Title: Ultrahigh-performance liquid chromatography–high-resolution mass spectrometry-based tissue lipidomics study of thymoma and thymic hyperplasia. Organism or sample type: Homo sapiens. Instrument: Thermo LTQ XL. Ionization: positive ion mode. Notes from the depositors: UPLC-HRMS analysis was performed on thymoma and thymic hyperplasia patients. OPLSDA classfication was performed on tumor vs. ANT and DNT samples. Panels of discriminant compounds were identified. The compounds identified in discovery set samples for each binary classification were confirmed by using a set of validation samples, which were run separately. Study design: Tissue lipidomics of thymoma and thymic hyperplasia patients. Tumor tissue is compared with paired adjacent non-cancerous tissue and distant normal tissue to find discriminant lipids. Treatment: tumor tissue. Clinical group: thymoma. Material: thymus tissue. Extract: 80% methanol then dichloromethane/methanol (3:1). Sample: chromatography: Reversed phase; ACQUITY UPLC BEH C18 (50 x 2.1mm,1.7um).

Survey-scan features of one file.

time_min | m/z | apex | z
9.11 | 790.533 | 4.0e4 | -
9.11 | 192.141 | 3.5e4 | -
9.11 | 170.681 | 3.2e4 | -
9.11 | 769.479 | 1.9e4 | -
9.11 | 603.514 | 1.5e4 | -
9.12 | 760.541 | 4.8e4 | -
9.12 | 769.612 | 3.3e4 | -
9.12 | 170.792 | 2.9e4 | -
9.12 | 192.392 | 1.8e4 | -
9.12 | 819.607 | 1.4e4 | -
9.12 | 315.519 | 1.2e4 | -
9.14 | 768.493 | 6.2e4 | 1
9.14 | 198.129 | 5.7e4 | -
9.14 | 768.700 | 2.1e4 | -
9.14 | 734.636 | 1.7e4 | -
9.14 | 852.505 | 1.7e4 | -
9.14 | 304.300 | 1.4e4 | -
9.15 | 768.486 | 5.2e4 | 1
9.15 | 769.639 | 1.4e4 | -
9.17 | 769.598 | 5.4e4 | -
9.17 | 734.610 | 2.3e4 | -
9.17 | 778.576 | 1.5e4 | -
9.18 | 882.605 | 1.1e5 | 1
9.18 | 733.623 | 4.6e4 | 1
9.18 | 766.539 | 2.5e4 | -
9.18 | 791.537 | 1.8e4 | -
9.18 | 768.395 | 1.4e4 | -
9.18 | 767.574 | 1.3e4 | -
9.18 | 744.525 | 1.3e4 | -
9.18 | 788.572 | 1.2e4 | -
9.20 | 888.646 | 7.9e4 | 1
9.20 | 810.645 | 3.9e4 | 1
9.20 | 653.519 | 1.7e4 | -
9.20 | 744.533 | 1.5e4 | -
9.20 | 618.420 | 1.2e4 | -
9.20 | 856.527 | 1.2e4 | -
9.20 | 187.126 | 1.1e4 | -
9.21 | 705.592 | 1.4e4 | -
9.21 | 769.478 | 1.3e4 | -
9.23 | 760.623 | 7.9e4 | -
9.23 | 734.600 | 3.8e4 | -
9.23 | 627.496 | 3.7e4 | 1
9.23 | 786.513 | 2.9e4 | -
9.23 | 760.481 | 2.1e4 | -
9.23 | 786.450 | 1.9e4 | -
9.23 | 837.544 | 1.8e4 | -
9.23 | 786.440 | 1.5e4 | -
9.23 | 228.196 | 1.2e4 | -
9.23 | 767.540 | 1.2e4 | -
9.24 | 603.505 | 2.2e4 | -
9.24 | 761.529 | 2.0e4 | -
9.24 | 772.585 | 1.7e4 | -
9.24 | 825.644 | 1.4e4 | -
9.26 | 718.597 | 3.6e4 | -
9.26 | 787.543 | 2.4e4 | -
9.26 | 174.160 | 2.4e4 | -
9.26 | 788.576 | 1.6e4 | -
9.26 | 810.525 | 1.5e4 | -
9.26 | 768.683 | 1.4e4 | -
9.26 | 520.507 | 1.4e4 | -
9.26 | 718.513 | 1.4e4 | -
9.26 | 786.417 | 1.3e4 | 3
9.27 | 932.620 | 3.1e4 | -
9.27 | 786.498 | 2.9e4 | 1
9.27 | 787.661 | 2.5e4 | -
9.27 | 787.714 | 1.6e4 | -
9.27 | 760.698 | 1.5e4 | -
9.27 | 743.544 | 1.4e4 | -
9.27 | 122.125 | 1.3e4 | -
9.27 | 125.986 | 1.3e4 | -
9.28 | 787.556 | 3.9e4 | -
9.28 | 790.577 | 2.7e4 | -
9.28 | 820.582 | 2.4e4 | -
9.28 | 762.527 | 1.2e4 | -
9.30 | 794.623 | 3.2e4 | -
9.30 | 786.701 | 2.8e4 | -
9.30 | 786.694 | 2.6e4 | 1
9.30 | 719.599 | 2.3e4 | -
9.30 | 760.495 | 1.9e4 | -
9.30 | 788.644 | 1.6e4 | -
9.30 | 797.595 | 1.4e4 | -
9.30 | 618.432 | 1.3e4 | -
9.30 | 786.429 | 1.2e4 | 3
9.31 | 810.577 | 3.5e4 | -
9.31 | 786.456 | 2.3e4 | -
9.31 | 786.739 | 2.1e4 | -
9.31 | 552.534 | 2.1e4 | -
9.31 | 788.633 | 2.1e4 | -
9.31 | 787.680 | 1.8e4 | -
9.31 | 430.408 | 1.2e4 | -
9.33 | 802.574 | 2.6e4 | 1
9.33 | 760.655 | 2.0e4 | -
9.33 | 933.624 | 1.6e4 | -
9.33 | 820.637 | 1.3e4 | -
9.34 | 198.137 | 4.8e4 | -
9.34 | 791.582 | 2.6e4 | -
9.34 | 786.473 | 1.4e4 | -
9.36 | 768.595 | 5.8e4 | -
9.36 | 787.648 | 3.0e4 | -
9.36 | 762.613 | 1.6e4 | -
